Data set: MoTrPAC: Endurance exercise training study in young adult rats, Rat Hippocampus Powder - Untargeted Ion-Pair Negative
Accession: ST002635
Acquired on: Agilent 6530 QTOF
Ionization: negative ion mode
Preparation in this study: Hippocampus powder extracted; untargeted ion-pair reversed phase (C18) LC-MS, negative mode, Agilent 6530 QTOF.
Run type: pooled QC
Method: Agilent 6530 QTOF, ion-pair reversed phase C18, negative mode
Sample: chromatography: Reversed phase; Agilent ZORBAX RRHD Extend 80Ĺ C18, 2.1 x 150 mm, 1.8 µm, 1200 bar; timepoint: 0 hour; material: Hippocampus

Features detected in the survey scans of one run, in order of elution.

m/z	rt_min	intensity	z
444.315	16.38	1.8e3	-
1050.013	16.38	1.3e3	2
859.510	16.38	1.1e3	1
1123.997	16.38	1.0e3	-
604.366	16.39	2.3e3	1
492.320	16.39	1.9e3	-
1049.013	16.39	1.5e3	2
933.539	16.39	1.4e3	1
890.527	16.39	1.3e3	-
410.162	16.39	1.3e3	-
913.512	16.39	1.1e3	-
828.503	16.43	1.1e3	-
307.264	16.44	1.4e3	-
882.516	16.44	1.3e3	-
812.598	16.44	1.2e3	-
443.247	16.44	1.0e3	-
856.535	16.44	9.2e2	-
1077.146	16.44	9.2e2	-
889.522	16.46	1.8e3	-
467.288	16.46	1.4e3	-
913.580	16.46	1.3e3	-
810.493	16.46	1.2e3	-
870.553	16.46	1.1e3	-
953.041	16.49	1.6e3	1
914.580	16.49	1.3e3	-
861.509	16.49	1.1e3	1
231.944	16.51	1.7e3	-
824.599	16.51	1.6e3	-
494.329	16.51	1.2e3	-
1157.993	16.53	2.0e3	2
1122.996	16.53	1.6e3	-
881.507	16.53	1.1e3	-
824.474	16.53	1.1e3	-
491.326	16.53	9.2e2	-
854.514	16.53	9.1e2	-
1083.026	16.54	3.5e3	2
1115.502	16.54	3.0e3	2
1094.016	16.54	2.2e3	2
886.566	16.54	1.6e3	-
907.540	16.54	1.4e3	1
820.601	16.56	1.1e3	-
1104.029	16.56	1.1e3	-
402.298	16.56	9.1e2	-
869.573	16.58	1.4e3	-
937.575	16.58	1.1e3	1
918.594	16.58	9.4e2	-
390.000	16.58	9.2e2	-
297.154	16.59	1.9e3	-
851.535	16.59	1.3e3	-
1039.233	16.59	1.0e3	-
545.282	16.59	9.3e2	-
888.562	16.61	1.2e3	-
748.483	16.61	1.1e3	-
913.521	16.61	1.0e3	1
908.541	16.63	1.2e3	1
572.313	16.63	1.1e3	-
316.922	16.64	2.1e3	-
830.518	16.64	1.2e3	-
459.326	16.64	1.0e3	-
905.557	16.64	9.3e2	-
878.558	16.66	1.3e3	-
935.554	16.66	1.2e3	-
992.520	16.66	9.9e2	-
965.502	16.66	9.5e2	-
112.986	16.68	1.1e3	-
826.498	16.68	1.0e3	-
835.507	16.69	1.4e3	-
934.523	16.69	1.1e3	-
904.554	16.71	1.4e3	-
495.300	16.71	1.3e3	-
474.978	16.71	1.1e3	-
963.543	16.71	1.0e3	-
417.323	16.72	2.6e3	-
1132.492	16.74	1.0e3	-
878.510	16.76	2.1e3	-
933.545	16.76	1.6e3	-
763.592	16.76	1.2e3	-
847.521	16.76	1.1e3	-
990.990	16.76	1.1e3	-
1076.500	16.76	1.1e3	-
891.535	16.77	1.7e3	1
706.550	16.77	1.1e3	-
590.391	16.77	1.1e3	-
871.577	16.77	1.0e3	-
1048.470	16.79	1.3e3	-
544.281	16.81	2.3e3	-
852.509	16.81	1.4e3	-
991.521	16.81	1.3e3	-
850.531	16.81	1.3e3	-
458.331	16.82	1.5e3	-
848.521	16.82	1.1e3	-
1013.511	16.82	9.3e2	-
963.490	16.86	1.6e3	-
923.864	16.86	1.1e3	-
879.653	16.86	9.5e2	-
794.542	16.87	4.0e3	-
1083.023	16.87	2.3e3	-
834.581	16.87	9.5e2	-
878.521	16.89	2.9e3	1
1094.016	16.89	1.3e3	2
